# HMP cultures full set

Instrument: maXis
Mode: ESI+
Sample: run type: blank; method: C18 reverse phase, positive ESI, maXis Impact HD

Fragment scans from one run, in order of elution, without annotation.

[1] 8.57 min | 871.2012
strong (>30%): 871.2009
medium (5-30%): 200.1264 223.0653 299.0581 341.0250 355.0748 357.0688 371.1023 372.0967 869.2452

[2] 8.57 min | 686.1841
strong (>30%): 207.0323 223.0623 225.0421 281.0508 297.0833 299.0625 355.0716 371.1010
medium (5-30%): 266.9980 285.0099

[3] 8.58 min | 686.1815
strong (>30%): 207.0313 223.0636 225.0424 281.0498 297.0822 299.0612 355.0695 371.1009
medium (5-30%): 266.9987 285.0090

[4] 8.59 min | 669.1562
strong (>30%): 207.0321 223.0628 225.0419 285.0077 299.0614 355.0707 371.1005
medium (5-30%): 266.9979 281.0487 356.0699

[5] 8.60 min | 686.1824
strong (>30%): 207.0316 223.0630 225.0426 281.0502 297.0816 299.0611 355.0703 371.1009
medium (5-30%): 285.0093 429.0864

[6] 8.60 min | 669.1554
strong (>30%): 223.0626 225.0423 299.0621 355.0693 356.0699 371.1005
medium (5-30%): 266.9989 281.0506 285.0087 297.0816

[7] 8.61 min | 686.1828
strong (>30%): 207.0315 223.0627 225.0427 281.0509 285.0101 297.0827 299.0614 355.0698 371.1017
medium (5-30%): 356.0700

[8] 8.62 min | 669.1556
strong (>30%): 223.0633 225.0421 285.0101 299.0609 355.0698 356.0699 371.1013
medium (5-30%): 266.9987 281.0505 297.0831

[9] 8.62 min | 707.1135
strong (>30%): 707.1089
medium (5-30%): 225.0456 299.0574 359.0279 400.9756 429.0930 430.0845 703.2445 704.2445 705.2077

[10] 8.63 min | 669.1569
strong (>30%): 299.0619 355.0695 356.0699 371.1015
medium (5-30%): 223.0632 225.0419 266.9983 285.0089 357.0683 372.1020

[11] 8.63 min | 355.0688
strong (>30%): 91.0572 268.9776 285.0089 355.0710
medium (5-30%): 216.0005 266.9979 269.9810 286.0124 287.0061 303.0209

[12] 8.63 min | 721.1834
strong (>30%): 721.1840
medium (5-30%): 223.0642 225.0440 237.0801 238.0789 299.0640 355.0694 356.0689 373.1032 431.0901

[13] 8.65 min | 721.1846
strong (>30%): 721.1846
medium (5-30%): 225.0437 237.0792 238.0803 239.0786 299.0630 355.0670 357.0685 373.0990 431.0848

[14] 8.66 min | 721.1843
strong (>30%): 721.1843
medium (5-30%): 225.0435 237.0788 238.0797 239.0774 299.0600 355.0686 371.1000 373.1001 431.0880

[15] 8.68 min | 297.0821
strong (>30%): 209.0087 225.0420 248.9891 265.0220 266.9982 281.0498 282.0549 283.0306
medium (5-30%): 190.9987 267.9959

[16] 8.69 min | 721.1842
strong (>30%): 721.1838
medium (5-30%): 223.0626 225.0410 237.0783 238.0802 239.0766 299.0607 355.0710 373.0996 431.0883

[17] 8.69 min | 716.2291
strong (>30%): 225.0428 237.0786 285.0104 299.0613 355.0692 371.1002 429.0882
medium (5-30%): 223.0635 359.0276 445.1192

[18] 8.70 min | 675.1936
strong (>30%): 673.1887 675.1957
medium (5-30%): 225.0361 267.0108 299.0639 300.0639 301.0592 356.0696 357.0675 358.0652

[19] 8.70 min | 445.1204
strong (>30%): 355.0727 356.0707 357.0742 359.0280
medium (5-30%): 147.0582 149.0441 207.0314 240.9512 299.0562 344.9767

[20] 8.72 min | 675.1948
strong (>30%): 675.1951
medium (5-30%): 225.0406 299.0608 301.0539 356.0608 357.0670 430.0893 672.2254 673.1784 673.2173

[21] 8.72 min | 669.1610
strong (>30%): 149.0444 225.0423 281.0505 285.0110 299.0591 355.0712 359.0249 429.0867
medium (5-30%): 223.0600 267.0004

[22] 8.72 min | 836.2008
strong (>30%): 149.0422 223.0639 225.0416 239.0950 285.0107 299.0609 355.0722 371.0984 400.9818 563.0743

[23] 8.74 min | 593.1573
strong (>30%): 91.0573 149.0441 167.0574 225.0412 299.0602 355.0668 357.0657 415.0338 503.1031 504.1121

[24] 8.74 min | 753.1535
strong (>30%): 753.1520
medium (5-30%): 749.2324 750.2335 751.1047 751.2368
weak (<5%): 101.0690 299.0612 356.0696 416.0343 429.0939

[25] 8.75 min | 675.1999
strong (>30%): 675.1956
medium (5-30%): 193.0025 225.0451 285.0106 299.0627 300.0625 357.0624 672.1771 673.1622 673.2184

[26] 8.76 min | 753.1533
strong (>30%): 753.1519
medium (5-30%): 749.2224 750.2355 751.1100 751.2325
weak (<5%): 237.0845 299.0526 344.9713 356.0771 415.0378

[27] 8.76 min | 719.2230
strong (>30%): 719.2231
medium (5-30%): 225.0393 237.0768 281.0498 299.0633 300.0576 355.0707 371.1049 716.2692 717.2466

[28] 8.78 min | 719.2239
strong (>30%): 719.2219
medium (5-30%): 223.0708 297.0810 299.0620 300.0664 355.0685 357.0682 371.1004 579.1248 717.2582

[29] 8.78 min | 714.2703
strong (>30%): 207.0309 223.0620 225.0423 281.0472 297.0816 299.0591 300.0609 355.0731 505.0916
medium (5-30%): 283.0338

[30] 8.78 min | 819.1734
strong (>30%): 147.0652 149.0439 221.0842 225.0431 239.0941 281.0512 285.0104 299.0623 355.0684 356.0703

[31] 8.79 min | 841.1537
strong (>30%): 841.1543
weak (<5%): 149.0436 223.0614 299.0609 355.0712 356.0674 357.0659 564.0762 565.0739 839.2333

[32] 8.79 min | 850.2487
strong (>30%): 223.0631 225.0418 285.0086 299.0608 355.0687 371.1002 372.1014 445.1189
medium (5-30%): 356.0712 429.0880

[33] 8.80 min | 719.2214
strong (>30%): 719.2242
medium (5-30%): 223.0656 225.0446 237.0757 281.0488 283.0296 299.0579 301.0598 355.0708 717.2615

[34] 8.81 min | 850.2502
strong (>30%): 223.0632 225.0422 266.9989 285.0094 299.0608 355.0690 371.1007 445.1181
medium (5-30%): 281.0508 372.1011

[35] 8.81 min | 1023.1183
strong (>30%): 855.2069 856.2076 857.2035
medium (5-30%): 858.2014 859.1969
weak (<5%): 149.0469 190.1102 860.2137 892.1595 1021.2393

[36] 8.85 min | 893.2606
strong (>30%): 149.0446 225.0423 285.0094 299.0597 355.0699 359.0266 371.0994 445.1214
medium (5-30%): 239.0956 429.0869

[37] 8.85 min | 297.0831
strong (>30%): 190.9966 205.0146 209.0105 229.0280 248.9815 266.9964 281.0524 283.0211
medium (5-30%): 265.0207 281.0923

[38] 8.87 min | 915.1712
strong (>30%): 855.2115 856.2081 915.1760
medium (5-30%): 80.9466 247.9304 355.0711 789.9981 857.1973 858.1938 859.2045

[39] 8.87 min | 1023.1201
strong (>30%): 855.2044 856.2061 857.2034
medium (5-30%): 858.2090 859.2172 1019.2521 1020.2606 1021.2564
weak (<5%): 239.0950 1020.1587

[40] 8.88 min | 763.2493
strong (>30%): 371.1004 760.2542 763.2485
medium (5-30%): 223.0624 225.0436 299.0610 355.0687 372.1003 759.2557 761.2490

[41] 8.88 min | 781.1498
strong (>30%): 781.1512
medium (5-30%): 149.0480 167.0558 225.0421 265.0201 299.0605 357.0731 373.1174 779.1945
weak (<5%): 221.0834

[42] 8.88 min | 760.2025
strong (>30%): 149.0434 223.0625 225.0423 285.0094 299.0598 355.0697 371.0996 400.9837 563.0726 579.1065

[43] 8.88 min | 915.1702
strong (>30%): 915.1744
medium (5-30%): 229.9225 247.9308 250.9112 299.0597 371.1038 855.1990 856.2004 857.2058 913.2650

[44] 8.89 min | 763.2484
strong (>30%): 763.2467
medium (5-30%): 223.0594 225.0429 285.0096 299.0567 355.0705 371.1036 759.2449 760.2496 761.2508

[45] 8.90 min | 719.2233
strong (>30%): 716.1979 719.2219
medium (5-30%): 237.0798 344.9841 346.9767 416.0313 429.0858 715.1861 717.1849 717.2561

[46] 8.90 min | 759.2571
strong (>30%): 149.0425 285.0093 299.0579 355.0705 400.9803 401.9818 489.0473 563.0744 579.0966 759.2504

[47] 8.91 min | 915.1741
strong (>30%): 915.1702
medium (5-30%): 247.9302 580.1004 855.2018 913.2667
weak (<5%): 299.0629 355.0712 356.0717 372.0949 856.2055

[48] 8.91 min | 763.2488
strong (>30%): 763.2473
medium (5-30%): 149.0464 225.0442 285.0153 299.0616 355.0719 359.0336 371.1017 581.1124 760.2639

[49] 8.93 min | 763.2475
strong (>30%): 763.2474
medium (5-30%): 149.0470 167.0558 344.9737 400.9900 402.9769 418.9919 419.9941 491.0489 761.2482

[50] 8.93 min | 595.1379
strong (>30%): 223.0654 225.0416 281.0514 299.0623 355.0689
medium (5-30%): 207.0338 266.9987 297.0830 300.0618 356.0672

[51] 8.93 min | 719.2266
strong (>30%): 719.2286
medium (5-30%): 237.0755 299.0596 326.9675 346.9705 416.0353 420.9956 489.0377 716.2518 717.2175

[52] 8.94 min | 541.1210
strong (>30%): 541.1210
medium (5-30%): 301.0618
weak (<5%): 147.0632 167.0547 282.0479 283.0503 299.0596 300.0688 417.0328 505.1054

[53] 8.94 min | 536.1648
strong (>30%): 149.0443 299.0616 300.0620
medium (5-30%): 147.0653 167.0559 281.0515 301.0594 344.9773 415.0371 503.1067

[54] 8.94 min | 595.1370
strong (>30%): 223.0639 225.0424 281.0508 299.0615 355.0714
medium (5-30%): 207.0319 285.0083 297.0804 300.0630 356.0711

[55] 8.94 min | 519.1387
strong (>30%): 149.0443 225.0424 299.0610 415.0358
medium (5-30%): 167.0552 207.0320 223.0631 281.0510 300.0630 344.9760

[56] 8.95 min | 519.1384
strong (>30%): 149.0441 299.0609
medium (5-30%): 167.0544 225.0425 281.0502 300.0606 301.0602 344.9758 359.0273 415.0364

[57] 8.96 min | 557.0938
strong (>30%): 557.0942
weak (<5%): 164.9821 167.0614 178.9048 226.0424 240.8825 284.8080 303.0248 308.8393 494.0246

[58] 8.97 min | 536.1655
strong (>30%): 299.0612
medium (5-30%): 147.0651 149.0438 167.0547 281.0516 300.0620 301.0576 344.9757 415.0360 503.1060

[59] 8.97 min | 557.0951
strong (>30%): 557.0935
weak (<5%): 80.9454 225.0467 287.0211 344.9749 348.8042 359.0289 359.0599 416.0537 535.5382

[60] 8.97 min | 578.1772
strong (>30%): 149.0443 299.0623 415.0371 503.1087
medium (5-30%): 147.0662 167.0539 281.0488 300.0618 344.9780 359.0276

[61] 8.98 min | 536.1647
strong (>30%): 299.0611
medium (5-30%): 147.0652 149.0440 167.0559 225.0425 281.0509 300.0630 344.9760 415.0358 503.1064

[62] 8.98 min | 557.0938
strong (>30%): 557.0903
medium (5-30%): 285.0105
weak (<5%): 177.1130 207.0316 221.0538 223.0661 296.8935 343.7634 359.0379 377.1890

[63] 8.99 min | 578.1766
strong (>30%): 149.0447 299.0600
medium (5-30%): 147.0636 167.0564 225.0417 281.0504 300.0629 355.0691 415.0349 503.1061

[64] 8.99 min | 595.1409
strong (>30%): 299.0615 355.0701
medium (5-30%): 223.0621 225.0422 266.9993 281.0530 285.0102 300.0617 356.0712 357.0671

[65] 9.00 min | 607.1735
strong (>30%): 163.0605 181.0702 237.0783 299.0603 311.0983 385.1169
medium (5-30%): 149.0422 225.0430 238.0800 355.0691

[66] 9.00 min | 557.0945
strong (>30%): 557.0931
medium (5-30%): 207.0390 283.0355 299.0601 554.8531
weak (<5%): 167.0583 225.0449 231.0641 359.0322 393.1956

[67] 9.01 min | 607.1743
strong (>30%): 181.0683 237.0790 299.0632
medium (5-30%): 149.0445 163.0606 167.0558 225.0428 238.0778 266.9991 385.1198

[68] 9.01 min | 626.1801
strong (>30%): 237.0762 285.0096 355.0698
medium (5-30%): 149.0441 167.0528 238.0779 239.0941 299.0583 356.0741 357.0696

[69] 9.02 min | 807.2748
strong (>30%): 807.2717
medium (5-30%): 149.0468 299.0664 400.9788 565.0681 566.0623 765.2327 803.2394 803.2955 805.2606

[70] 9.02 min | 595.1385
strong (>30%): 223.0623 225.0424 281.0508 297.0833 299.0617 355.0681 356.0677
medium (5-30%): 207.0330 300.0609 415.0348

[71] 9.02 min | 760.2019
strong (>30%): 223.0632 225.0430 299.0616 355.0692 371.1015 372.1023
medium (5-30%): 285.0085 297.0830 429.0894 760.2035

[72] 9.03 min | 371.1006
strong (>30%): 285.0086 355.0691
medium (5-30%): 91.0559 167.0583 248.9847 267.0002 268.9806 299.0654 300.0652 356.0661

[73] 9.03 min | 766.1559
strong (>30%): 225.0431 763.2490 766.1578
medium (5-30%): 223.0625 299.0657 357.0681 372.1016 373.1000 763.2023 764.2484

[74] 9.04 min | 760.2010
strong (>30%): 223.0632 225.0428 299.0621 355.0694 371.1012 372.1013
medium (5-30%): 281.0496 297.0817 429.0882 760.2021

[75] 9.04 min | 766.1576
strong (>30%): 766.1591
medium (5-30%): 223.0636 225.0422 299.0651 300.0624 301.0592 357.0672 373.0992 763.2448 764.2434

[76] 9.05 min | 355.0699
strong (>30%): 285.0095 355.0700
medium (5-30%): 80.9479 91.0585 192.0762 268.9757 269.0048 270.1935 286.0148 303.0178

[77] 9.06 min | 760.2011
strong (>30%): 207.0328 223.0630 225.0426 281.0501 285.0097 299.0612 355.0699 371.1012
medium (5-30%): 266.9985 372.1026

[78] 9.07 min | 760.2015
strong (>30%): 207.0325 223.0630 225.0429 281.0506 285.0097 299.0618 355.0698 371.1011 372.1020
medium (5-30%): 297.0824

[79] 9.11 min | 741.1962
strong (>30%): 149.0441 225.0418 281.0515 299.0617 355.0700
medium (5-30%): 167.0549 239.0944 300.0617 359.0268 429.0881

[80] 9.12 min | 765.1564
strong (>30%): 765.1564
medium (5-30%): 223.0636 225.0426 226.0434 299.0619 355.0687 357.0689 371.1005 372.1028 373.0985

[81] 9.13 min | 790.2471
strong (>30%): 225.0425 237.0790 285.0093 299.0613 355.0695 371.1004
medium (5-30%): 223.0634 281.0502 429.0888 445.1189

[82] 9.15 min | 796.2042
strong (>30%): 237.0785 796.2047
medium (5-30%): 225.0435 238.0785 239.0790 299.0625 300.0622 357.0667 372.0996 373.0988

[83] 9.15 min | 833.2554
strong (>30%): 149.0438 237.0782 285.0121 299.0603 355.0684 359.0284 371.1001 372.1023 429.0857 503.1037

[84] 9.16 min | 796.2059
strong (>30%): 796.2067
medium (5-30%): 223.0627 225.0423 237.0794 238.0842 239.0755 299.0615 301.0649 371.1011 372.1006

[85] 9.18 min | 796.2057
strong (>30%): 796.2052
medium (5-30%): 237.0798 266.9978 301.0607 311.1038 356.0735 371.1005 372.1076 373.1003 793.2214

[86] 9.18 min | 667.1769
strong (>30%): 149.0444 167.0515 225.0442 239.0914 266.9987 281.0540 299.0591 355.0714 359.0284 418.9949

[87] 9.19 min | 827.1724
strong (>30%): 827.1738
medium (5-30%): 101.0714 225.0433 299.0638 371.1104 372.1018 823.2568 824.2481 825.1234 825.2441

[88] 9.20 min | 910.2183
strong (>30%): 149.0422 225.0434 299.0614 355.0714 371.1047 400.9881 418.9944 563.0731 579.1105 637.0946

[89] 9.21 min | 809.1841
strong (>30%): 807.2779 809.1812
medium (5-30%): 149.0436 223.0626 299.0573 355.0881 805.2451 805.2953 806.2808 807.2104

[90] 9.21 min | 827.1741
strong (>30%): 823.2448 827.1735
medium (5-30%): 223.0605 225.0447 299.0580 356.0749 823.2834 824.2595 825.1295 825.2496

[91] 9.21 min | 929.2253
strong (>30%): 929.2266
medium (5-30%): 225.0423 285.0104 299.0610 355.0709 356.0717 371.1010 372.0994 373.1001 927.2516

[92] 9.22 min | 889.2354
strong (>30%): 225.0424 239.0948 299.0617 355.0699 359.0277 429.0887 430.0914
medium (5-30%): 149.0454 221.0842 356.0706

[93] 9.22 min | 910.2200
strong (>30%): 147.0657 223.0638 225.0426 281.0510 299.0612 355.0693 356.0706 371.0994 579.1089 637.0897

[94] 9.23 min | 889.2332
strong (>30%): 149.0448 221.0845 225.0424 239.0943 285.0098 299.0607 355.0695 359.0282 429.0888 430.0892

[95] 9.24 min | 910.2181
strong (>30%): 149.0438 223.0631 225.0434 239.0939 299.0602 326.9644 355.0730 371.1039 429.0858 505.0901

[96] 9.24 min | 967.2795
strong (>30%): 149.0440 225.0437 281.0499 285.0104 299.0619 355.0706 359.0270 371.1004 429.0893 445.1217

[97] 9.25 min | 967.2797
strong (>30%): 225.0436 285.0105 299.0619 355.0711 356.0695 359.0308 371.1005 429.0890 430.0889 445.1198

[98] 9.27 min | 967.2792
strong (>30%): 225.0422 266.9984 285.0090 299.0618 355.0697 356.0699 359.0280 371.1010 429.0893 445.1209

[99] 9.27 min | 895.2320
strong (>30%): 149.0445 225.0420 239.0945 299.0617 355.0698 356.0705 357.0678 429.0889 430.0897 431.0869

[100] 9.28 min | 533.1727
strong (>30%): 326.9651 344.9754 415.0375
medium (5-30%): 345.9739 355.0728 359.0327 416.0377 417.0377 418.0352 531.4865
